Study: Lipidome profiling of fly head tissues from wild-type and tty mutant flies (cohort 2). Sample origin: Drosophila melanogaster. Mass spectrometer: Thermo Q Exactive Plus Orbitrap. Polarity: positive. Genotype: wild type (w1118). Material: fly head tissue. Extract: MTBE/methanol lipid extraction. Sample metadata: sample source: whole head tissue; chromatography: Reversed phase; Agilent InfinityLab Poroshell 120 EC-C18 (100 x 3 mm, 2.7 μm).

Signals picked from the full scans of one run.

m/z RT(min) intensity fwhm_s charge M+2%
724.488 12.40 4.0e5 14 1 -
649.491 12.40 2.6e5 15 1 -
718.582 12.40 2.5e5 13 1 -
421.321 12.40 1.6e5 22 - -
507.365 12.40 1.2e5 10 - -
653.462 12.40 9.6e5 12 1 9
702.506 12.40 8.7e5 16 1 -
510.488 12.40 4.4e5 13 1 -
524.407 12.40 3.1e5 12 1 -
522.378 12.40 2.0e5 11 1 -
457.271 12.40 1.7e5 20 - -
556.529 12.40 1.7e5 15 - -
502.410 12.40 1.5e5 12 - -
395.330 12.40 1.4e5 13 - -
527.334 12.41 3.6e5 12 1 -
859.519 12.43 1.6e5 11 - -
377.338 12.43 1.4e5 15 - -
772.511 12.43 1.3e5 16 - -
507.423 12.44 9.1e5 17 1 -
521.439 12.44 3.3e5 20 - -
798.440 12.44 3.0e5 14 - -
328.320 12.44 1.6e5 12 1 -
809.431 12.44 1.3e5 12 - -
664.874 12.44 1.3e5 8 - -
653.883 12.45 1.6e5 8 2 -
642.892 12.47 5.6e5 11 2 -
575.550 12.47 3.4e5 11 - -
660.459 12.47 2.1e5 16 1 -
747.516 12.47 4.2e5 11 1 -
692.506 12.47 1.2e5 9 - -
791.480 12.48 2.7e5 11 1 -
905.511 12.49 7.3e5 13 1 15
885.536 12.49 4.0e5 13 - -
762.517 12.49 3.3e5 16 1 -
736.434 12.49 2.4e5 10 1 -
769.498 12.50 1.0e6 12 1 10
520.435 12.50 1.0e6 22 - -
449.330 12.50 6.5e5 49 - -
554.514 12.50 1.8e5 15 - -
659.511 12.50 1.7e5 17 - -
576.554 12.50 1.4e5 12 - -
689.538 12.51 4.7e5 12 - -
696.901 12.53 2.7e5 11 - -
688.535 12.53 1.1e6 12 - -
759.587 12.53 3.0e5 12 1 -
570.547 12.53 2.6e5 10 1 -
670.524 12.53 2.4e5 12 1 -
463.345 12.53 2.2e5 83 - -
707.390 12.53 2.1e5 10 1 -
626.215 12.53 2.1e5 12 1 26
736.936 12.53 2.1e5 11 - -
899.503 12.53 1.4e5 20 - -
886.539 12.53 1.3e5 11 - -
603.525 12.54 2.0e5 15 - -
444.274 12.54 1.3e5 31 - -
696.399 12.55 3.6e5 15 1 -
868.000 12.55 1.3e5 7 2 -
503.370 12.56 4.8e5 12 1 -
881.583 12.56 1.3e5 13 - -
575.427 12.57 2.3e5 15 1 -
455.313 12.57 1.4e5 16 - -
790.558 12.58 9.8e5 12 1 -
795.513 12.58 5.1e5 11 1 -
692.548 12.58 3.0e5 10 1 -
498.415 12.58 2.4e5 12 1 -
835.594 12.58 1.4e5 8 - -
602.522 12.59 9.5e5 15 - -
462.342 12.59 7.1e5 100 - -
750.503 12.59 4.4e5 13 - -
778.537 12.59 4.2e5 11 - -
500.467 12.59 3.8e5 14 1 -
434.311 12.59 2.7e5 34 - -
661.527 12.59 1.6e5 18 - -
675.522 12.59 1.6e5 10 1 -
817.496 12.59 1.5e5 9 1 -
486.355 12.59 1.4e5 51 - -
700.571 12.59 1.4e5 10 1 -
828.559 12.60 1.2e5 10 1 -
707.891 12.60 1.2e5 12 - -
433.330 12.60 2.7e5 15 1 -
436.348 12.61 1.4e5 11 - -
800.519 12.61 1.4e5 12 1 -
830.491 12.62 9.2e5 16 1 -
413.362 12.62 5.2e5 12 1 -
700.488 12.62 4.1e5 12 1 -
677.459 12.62 3.2e5 12 1 -
779.541 12.62 2.3e5 11 - -
773.532 12.62 2.2e5 11 - -
486.415 12.62 1.6e5 11 - -
523.377 12.62 1.2e5 10 - -
457.388 12.63 7.8e5 11 1 -
496.347 12.63 5.9e5 10 - -
679.509 12.63 5.8e5 12 1 -
634.895 12.63 5.2e5 9 2 -
431.178 12.63 3.4e5 12 1 -
491.370 12.63 3.0e5 12 1 -
751.507 12.63 2.1e5 12 - -
645.886 12.63 1.9e5 7 - -
551.503 12.63 1.7e5 16 - -
623.312 12.63 1.5e5 10 - -
558.509 12.63 1.3e5 10 - -
502.446 12.66 9.3e5 11 - -
935.751 12.66 9.2e5 8 1 24
544.493 12.66 7.4e5 10 1 -
859.529 12.66 7.0e5 13 1 -
435.344 12.66 4.5e5 16 - -
476.421 12.66 3.8e5 12 - -
774.526 12.66 2.9e5 15 - -
716.521 12.66 2.7e5 16 - -
789.535 12.66 2.5e5 15 - -
852.472 12.66 1.8e5 15 - -
530.477 12.66 1.5e5 8 - -
497.342 12.66 1.4e5 11 1 -
497.350 12.66 1.3e5 8 - -
646.387 12.66 1.2e5 8 - -
854.574 12.66 8.1e5 12 1 13
694.522 12.66 7.4e5 11 1 -
398.341 12.66 4.4e5 12 - -
672.540 12.66 4.2e5 11 - -
430.389 12.66 3.4e5 14 - -
637.462 12.66 2.3e5 12 - -
838.551 12.66 2.2e5 11 - -
403.296 12.66 2.0e5 10 1 -
503.449 12.69 2.9e5 11 - -
366.263 12.69 2.3e5 84 - -
561.373 12.69 2.0e5 12 - -
775.530 12.69 1.4e5 15 - -
717.525 12.69 1.2e5 14 - -
686.475 12.70 1.1e6 12 - -
851.730 12.70 4.2e5 7 1 -
837.547 12.70 3.8e5 13 - -
708.456 12.70 3.0e5 11 1 -
663.506 12.70 2.1e5 11 - -
673.543 12.70 2.0e5 9 - -
712.533 12.71 4.9e5 9 1 10
658.441 12.71 1.7e5 10 - -
411.323 12.72 3.9e5 9 - -
418.425 12.72 1.9e5 9 1 -
667.477 12.72 1.3e5 11 - -
688.480 12.72 1.3e5 9 - -
305.283 12.72 1.3e5 12 - -
391.397 12.72 6.4e5 10 - -
636.459 12.72 5.2e5 12 - -
690.551 12.72 5.0e5 11 1 -
645.496 12.72 4.0e5 11 - -
780.454 12.72 2.6e5 11 1 -
359.291 12.72 1.5e5 9 - -
707.530 12.73 2.8e5 12 - -
521.381 12.73 1.3e5 10 - -
697.489 12.74 1.7e5 11 - -
516.425 12.74 1.7e5 7 - -
362.339 12.75 9.4e5 10 1 -
577.518 12.76 9.5e5 14 1 10
871.629 12.76 4.2e5 8 1 21
687.478 12.76 3.9e5 12 - -
756.543 12.76 3.7e5 12 1 -
842.578 12.76 3.2e5 10 - -
676.510 12.76 1.8e5 12 - -
742.477 12.76 1.7e5 12 - -
646.499 12.76 1.4e5 14 - -
385.415 12.76 1.3e5 7 - -
810.277 12.76 1.2e5 9 - -
379.354 12.77 7.8e5 11 - -
767.561 12.77 2.9e5 12 - -
393.314 12.77 1.6e5 13 - -
601.443 12.77 1.5e5 14 - -
811.480 12.77 1.2e5 13 - -
340.320 12.78 4.8e5 10 1 -
345.276 12.78 4.5e5 9 1 -
323.294 12.78 3.8e5 8 1 -
529.386 12.78 2.0e5 11 - -
374.399 12.78 1.3e5 15 - -
365.338 12.78 1.2e5 12 - -
551.328 12.78 1.2e5 12 - -
915.647 12.78 1.2e5 12 - -
829.582 12.79 7.2e5 11 1 19
771.513 12.79 3.9e5 9 - -
641.302 12.79 3.0e5 10 1 -
638.432 12.79 1.5e5 7 - -
801.940 12.79 1.2e5 17 2 -
412.326 12.79 1.2e5 11 - -
776.519 12.79 9.9e5 13 - -
766.558 12.79 6.7e5 10 - -
702.550 12.79 5.7e5 11 - -
675.506 12.79 4.9e5 12 - -
961.766 12.79 3.7e5 6 1 18
380.357 12.79 2.4e5 9 - -
843.575 12.79 2.2e5 8 - -
749.532 12.79 1.4e5 15 1 -
690.506 12.79 1.4e5 13 - -
524.430 12.79 1.4e5 16 - -
735.475 12.80 4.9e5 11 - -
714.495 12.80 3.8e5 10 - -
634.200 12.80 2.5e5 9 1 -
637.518 12.80 1.3e5 12 - -
724.533 12.81 7.0e5 10 1 -
388.354 12.81 5.3e5 11 1 -
879.621 12.81 1.5e5 10 - -
394.323 12.81 1.4e5 6 - -
907.527 12.82 2.2e5 8 1 -
